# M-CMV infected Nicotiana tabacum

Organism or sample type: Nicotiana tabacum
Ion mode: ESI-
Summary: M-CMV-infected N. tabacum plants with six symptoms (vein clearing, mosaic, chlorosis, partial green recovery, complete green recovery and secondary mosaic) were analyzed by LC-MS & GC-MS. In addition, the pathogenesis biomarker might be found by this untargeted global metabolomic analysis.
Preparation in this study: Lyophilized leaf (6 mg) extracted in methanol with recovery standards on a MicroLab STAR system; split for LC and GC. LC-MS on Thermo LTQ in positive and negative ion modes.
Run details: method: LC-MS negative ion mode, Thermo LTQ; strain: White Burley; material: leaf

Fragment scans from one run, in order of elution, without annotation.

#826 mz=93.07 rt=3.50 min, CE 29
92.72 100
61.91 1

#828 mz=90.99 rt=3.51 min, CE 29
90.73 100
60.91 1

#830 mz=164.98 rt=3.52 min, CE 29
136.89 100
146.93 66
148.87 63
132.87 45
164.98 40
120.80 36
101.89 32
73.60 28
135.73 27
100.83 22
92.90 20
74.79 20
102.80 15
149.87 12
75.78 11
133.97 10
86.71 10
84.71 9
83.81 9
118.85 9
148.08 9
99.87 8
59.87 8
131.89 6
117.83 6
135.09 6
71.77 5
91.90 5
105.81 4
119.81 4
151.02 4
60.89 4
116.80 3
114.86 3
104.93 2
121.83 2

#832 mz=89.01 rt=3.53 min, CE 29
88.98 100
88.24 34

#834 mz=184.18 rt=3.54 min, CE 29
165.85 100
88.81 62
164.87 52
138.94 41
140.99 29
139.95 28
115.40 24
120.81 23
146.91 20
154.93 16
145.90 15
123.89 13
144.82 11
132.85 11
153.97 9
90.76 9
171.02 9
68.73 9
92.95 8
133.89 8
122.90 7
131.67 6
147.81 6
91.75 6
89.98 6
109.84 6
108.91 6
138.14 6
119.81 6
152.21 5
166.83 4
121.91 4
126.95 4
112.94 4
136.96 4
155.82 3

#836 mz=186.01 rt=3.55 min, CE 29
166.96 100
148.02 57
168.03 52
165.88 46
123.91 45
146.98 39
140.73 39
124.89 36
91.84 30
115.89 24
92.96 22
154.83 18
88.84 16
148.96 15
146.08 15
122.89 14
90.91 13
89.91 13
121.78 12
153.65 11
186.14 10
142.95 10
168.89 10
134.94 9
116.90 7
110.79 6
144.94 6
115.14 6
141.87 5
111.82 5
130.03 5
109.70 4
165.15 4
112.76 4
72.85 4
93.88 4

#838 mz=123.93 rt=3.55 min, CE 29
61.79 100
123.90 93
79.59 55
104.91 43
103.69 25
91.93 14
105.86 12
90.85 10
78.93 8
60.71 5
59.61 5
92.92 5
97.07 3

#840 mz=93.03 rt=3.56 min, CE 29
92.78 100
60.69 1

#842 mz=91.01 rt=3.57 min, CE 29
90.66 100
72.88 1

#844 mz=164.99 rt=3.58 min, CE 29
136.89 100
148.86 68
146.89 63
132.84 63
120.96 61
101.94 41
165.00 40
100.89 30
92.82 27
74.16 24
74.83 20
135.17 18
135.89 17
73.36 15
60.80 12
131.96 12
118.71 12
86.82 11
102.85 11
117.91 11
149.90 11
59.66 11
133.77 10
147.93 9
75.79 9
144.90 8
99.87 7
150.75 7
114.94 7
120.07 7
145.82 6
121.88 6
92.08 6
71.87 6
83.77 5
137.86 5

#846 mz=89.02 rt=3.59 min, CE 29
88.78 100
75.90 1

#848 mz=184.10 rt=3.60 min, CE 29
165.90 100
88.82 71
164.93 57
140.87 35
138.89 33
139.93 27
154.98 21
145.87 18
120.76 17
146.96 15
91.82 15
68.75 15
132.94 14
90.85 14
89.83 13
154.02 12
119.75 10
122.95 8
145.02 8
163.91 7
123.96 7
131.80 7
170.81 7
147.89 6
151.86 6
121.77 5
92.89 5
113.04 5
166.88 5
155.90 5
133.84 4
135.24 4
152.82 4
114.86 4
142.02 3
150.83 3

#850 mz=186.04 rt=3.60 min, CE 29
166.91 100
123.82 52
147.93 50
146.87 49
124.96 45
167.99 38
90.75 33
165.91 33
91.85 26
121.86 26
141.03 25
154.91 15
116.88 14
186.03 13
153.98 13
115.97 13
92.75 13
145.88 12
122.84 12
89.80 12
148.97 12
135.83 11
165.12 11
168.90 10
140.09 10
134.96 9
88.84 8
156.01 7
110.64 6
87.79 5
120.92 4
103.98 4
133.86 4
142.94 4
141.77 3
72.78 3

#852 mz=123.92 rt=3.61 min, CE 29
61.74 100
123.87 66
79.73 48
104.85 29
103.93 18
90.90 7
78.65 7
105.95 6
92.92 6
59.85 6
91.88 5

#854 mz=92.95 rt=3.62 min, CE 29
92.75 100
61.99 1
71.90 1

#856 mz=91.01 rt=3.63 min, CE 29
90.87 100
89.84 14

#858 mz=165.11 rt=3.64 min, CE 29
136.93 100
148.90 62
146.95 49
132.88 41
74.89 35
135.95 32
164.99 32
92.80 29
101.94 29
120.91 27
73.69 26
100.88 24
134.02 23
75.81 17
102.93 16
99.90 15
86.81 12
120.14 11
59.75 10
83.76 10
137.79 9
149.95 9
145.93 9
121.78 9
148.22 8
60.84 8
135.00 7
131.95 7
90.81 6
104.78 6
118.93 6
91.87 6
114.90 5
114.13 5
58.81 5
117.91 5

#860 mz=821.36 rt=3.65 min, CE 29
698.35 100
789.42 11
803.44 7
666.47 4
517.26 2

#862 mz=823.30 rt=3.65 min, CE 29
698.23 100
699.32 42
789.36 6
803.35 5
700.35 4
790.38 3
804.40 3

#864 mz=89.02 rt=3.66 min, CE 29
88.84 100
87.95 15

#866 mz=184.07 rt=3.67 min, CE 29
165.94 100
88.70 72
164.97 70
138.97 40
140.93 29
145.94 25
147.03 20
139.85 20
164.13 17
68.91 15
132.95 15
90.77 15
120.85 14
153.86 13
114.94 13
123.03 13
152.92 12
92.90 10
89.77 10
145.07 10
134.97 9
131.92 8
170.72 8
115.84 8
147.78 8
156.64 7
154.93 6
113.89 6
166.97 6
91.81 6
119.89 5
125.05 4
144.23 4
104.95 4
123.87 4
121.87 3

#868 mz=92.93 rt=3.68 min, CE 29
92.82 100
91.85 8

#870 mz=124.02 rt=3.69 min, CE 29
61.73 100
79.59 97
123.91 69
104.89 48
103.96 12
59.57 10
90.94 10
91.79 9
92.89 4
105.88 4

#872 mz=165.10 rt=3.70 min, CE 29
136.82 100
148.86 70
146.81 64
132.82 40
135.58 37
164.98 35
120.90 31
101.83 28
92.89 26
100.86 25
74.89 23
73.77 18
102.85 16
133.91 16
149.70 13
131.97 11
86.78 10
75.92 10
99.90 8
59.80 8
118.88 8
137.82 7
121.88 7
147.85 7
117.84 7
60.74 7
83.77 7
105.80 7
98.85 6
90.86 5
150.95 4
87.79 4
71.68 4
92.02 4
58.82 4
143.28 4

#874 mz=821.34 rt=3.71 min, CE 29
698.35 100
803.28 31
699.47 24
804.42 10
771.43 5
666.51 4
789.45 4
772.39 3

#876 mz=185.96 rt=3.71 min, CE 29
166.85 100
165.90 62
123.91 55
167.92 50
147.95 48
146.86 48
124.96 33
91.84 27
145.88 23
92.85 21
121.89 21
90.85 20
115.89 20
140.91 19
89.84 14
140.17 14
186.12 13
154.97 13
154.05 12
116.79 12
141.78 11
148.76 9
134.89 8
164.96 8
110.70 8
123.14 7
121.04 7
114.92 6
93.81 6
88.75 5
109.92 4
142.82 4
136.01 4
170.69 4
109.25 4
125.82 3

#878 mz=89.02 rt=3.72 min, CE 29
88.83 100
87.83 12

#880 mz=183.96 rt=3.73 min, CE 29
88.77 100
165.94 68
165.04 61
138.87 57
146.99 34
145.93 29
120.92 26
139.93 19
91.88 19
154.91 17
144.92 16
167.00 15
114.88 14
141.00 14
90.66 13
119.91 13
89.87 12
164.07 12
170.97 12
123.07 11
132.06 11
92.86 11
110.65 10
132.89 9
123.72 8
147.85 8
68.68 7
152.90 7
135.00 7
115.81 7
133.86 6
153.97 6
152.26 6
156.00 5
124.83 5
87.77 5

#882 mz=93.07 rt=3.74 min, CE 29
92.74 100
72.89 1

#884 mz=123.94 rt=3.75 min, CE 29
61.72 100
123.83 83
79.78 52
104.92 39
79.16 21
103.98 12
90.88 10
59.74 8
91.72 6
105.80 5
92.98 4
96.87 3
110.10 3

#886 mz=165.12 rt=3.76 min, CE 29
136.89 100
146.88 53
148.88 47
132.84 46
120.97 40
164.90 35
92.71 34
73.58 33
100.91 31
135.90 29
101.94 29
133.82 20
86.94 16
118.98 16
102.97 14
74.73 14
148.10 13
60.75 10
99.89 10
75.81 10
59.82 9
135.01 9
137.95 8
145.92 8
103.99 8
131.75 8
117.99 7
120.23 7
149.87 7
90.93 6
122.00 6
91.89 5
114.83 4
117.26 4
87.66 4
85.00 4

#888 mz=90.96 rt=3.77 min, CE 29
90.69 100
88.95 1
70.89 1
74.90 1

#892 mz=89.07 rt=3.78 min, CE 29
88.73 100
58.93 1

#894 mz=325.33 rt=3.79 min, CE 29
307.23 100
263.11 62
279.19 29
308.24 19
264.19 11
289.23 10
280.15 5

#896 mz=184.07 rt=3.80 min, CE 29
165.93 100
164.92 98
88.69 94
138.79 42
145.85 39
140.81 35
146.97 29
120.96 26
123.86 19
90.82 17
132.93 16
139.90 15
115.88 14
164.06 13
148.05 13
114.99 12
119.88 11
68.68 11
153.03 11
132.16 11
92.85 10
109.90 10
167.06 10
91.73 10
137.07 10
144.82 9
154.99 9
122.96 8
171.03 8
121.75 8
155.98 7
102.89 6
151.80 6
89.76 5
154.00 5
150.97 4

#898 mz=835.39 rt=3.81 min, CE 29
803.34 100
771.49 20
804.33 19
772.43 4
712.26 2

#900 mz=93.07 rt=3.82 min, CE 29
92.73 100
72.93 1

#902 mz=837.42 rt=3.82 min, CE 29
803.32 100
804.38 60
805.34 15
771.40 14
772.37 10
773.42 3
712.45 3

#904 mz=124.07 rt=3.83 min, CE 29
123.69 100
79.68 100
61.75 90
104.88 41
103.93 12
92.82 11
59.84 6
105.83 6
90.62 6
103.25 6
91.61 5
96.90 4
77.42 3
121.03 3
78.67 3
97.81 2

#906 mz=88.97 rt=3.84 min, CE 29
88.72 100
74.90 1
